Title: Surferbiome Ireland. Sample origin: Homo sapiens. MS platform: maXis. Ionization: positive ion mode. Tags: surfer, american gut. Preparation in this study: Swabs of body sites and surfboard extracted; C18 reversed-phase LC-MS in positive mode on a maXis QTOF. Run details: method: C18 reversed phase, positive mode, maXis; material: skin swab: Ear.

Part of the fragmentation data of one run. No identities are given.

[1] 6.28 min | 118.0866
82.015 = 12 | 118.085 = 100

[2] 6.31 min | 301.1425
78.039 = 3 | 135.081 = 28 | 167.106 = 14 | 168.110 = 26 | 195.107 = 21 | 211.211 = 26 | 217.099 = 16 | 221.133 = 16 | 232.090 = 8 | 249.042 = 22 | 249.186 = 20 | 251.974 = 7 | 267.166 = 16 | 281.120 = 25 | 283.170 = 15 | 291.045 = 16 | 293.226 = 35 | 301.139 = 100

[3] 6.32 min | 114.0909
113.025 = 50 | 114.056 = 47 | 114.092 = 100 | 114.224 = 10 | 114.300 = 17

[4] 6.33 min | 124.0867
91.117 = 18 | 111.040 = 14 | 124.086 = 100

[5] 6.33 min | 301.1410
118.945 = 4 | 133.085 = 36 | 140.907 = 29 | 162.979 = 21 | 163.070 = 39 | 181.087 = 43 | 183.100 = 33 | 201.128 = 27 | 243.024 = 4 | 245.077 = 27 | 247.079 = 12 | 262.066 = 29 | 273.141 = 22 | 283.181 = 44 | 301.144 = 100

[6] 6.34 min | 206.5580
93.078 = 97 | 105.030 = 81 | 125.069 = 100 | 149.027 = 95 | 165.113 = 88 | 183.049 = 97 | 184.177 = 53 | 188.096 = 56 | 195.012 = 59 | 204.062 = 80

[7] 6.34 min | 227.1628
85.064 = 30 | 86.095 = 28 | 86.116 = 45 | 149.061 = 37 | 158.961 = 61 | 159.037 = 32 | 167.042 = 28 | 167.067 = 16 | 168.030 = 31 | 183.084 = 32 | 192.111 = 39 | 193.157 = 57 | 198.845 = 17 | 211.099 = 100 | 211.136 = 42 | 212.983 = 42 | 215.062 = 48 | 225.189 = 23 | 227.159 = 14

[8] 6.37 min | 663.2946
145.174 = 19 | 155.100 = 23 | 195.101 = 20 | 196.152 = 25 | 243.297 = 15 | 254.825 = 17 | 255.161 = 21 | 259.120 = 16 | 282.187 = 30 | 285.022 = 15 | 291.203 = 20 | 314.949 = 16 | 321.128 = 18 | 337.104 = 100 | 338.119 = 19 | 338.129 = 22 | 346.195 = 20 | 347.150 = 16 | 347.236 = 18 | 349.203 = 40 | 351.117 = 24 | 351.223 = 16 | 353.079 = 38 | 365.128 = 18 | 388.283 = 18 | 457.322 = 17 | 459.114 = 23 | 519.252 = 16 | 528.977 = 14 | 547.069 = 16 | 557.782 = 24 | 569.415 = 20 | 577.359 = 21 | 619.354 = 23 | 661.443 = 25 | 661.525 = 15

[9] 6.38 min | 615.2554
82.938 = 15 | 98.919 = 13 | 124.088 = 17 | 140.973 = 15 | 170.845 = 9 | 216.964 = 9 | 225.741 = 8 | 253.038 = 8 | 275.106 = 8 | 277.184 = 14 | 291.010 = 11 | 303.315 = 10 | 319.207 = 9 | 328.883 = 10 | 337.104 = 100 | 338.102 = 20 | 339.114 = 14 | 339.984 = 7 | 340.857 = 13 | 350.191 = 15 | 350.819 = 14 | 350.987 = 11 | 362.975 = 13 | 375.172 = 13 | 379.903 = 9 | 391.171 = 13 | 391.993 = 11 | 397.202 = 8 | 402.943 = 7 | 437.195 = 11 | 495.133 = 8 | 522.323 = 10 | 529.316 = 13 | 561.804 = 8 | 570.013 = 9 | 595.138 = 13

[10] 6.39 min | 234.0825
105.034 = 42 | 110.102 = 66 | 147.079 = 46 | 160.021 = 56 | 179.106 = 62 | 195.040 = 79 | 215.176 = 79 | 218.096 = 100 | 218.119 = 94 | 219.042 = 58

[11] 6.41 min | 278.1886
107.082 = 33 | 109.105 = 31 | 118.073 = 36 | 149.019 = 100 | 149.065 = 31 | 150.032 = 49 | 165.069 = 35 | 167.105 = 48 | 190.072 = 22 | 191.082 = 29 | 193.096 = 20 | 193.162 = 33 | 195.101 = 19 | 202.070 = 22 | 204.101 = 34 | 205.080 = 19 | 217.993 = 28 | 243.139 = 23 | 261.243 = 34

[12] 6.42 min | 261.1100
125.098 = 86 | 173.134 = 61 | 175.040 = 86 | 183.086 = 88 | 189.092 = 77 | 195.980 = 63 | 209.150 = 75 | 214.928 = 59 | 222.251 = 32 | 225.144 = 77 | 227.171 = 100 | 242.030 = 39 | 243.114 = 91 | 243.185 = 73 | 245.139 = 88 | 259.287 = 77
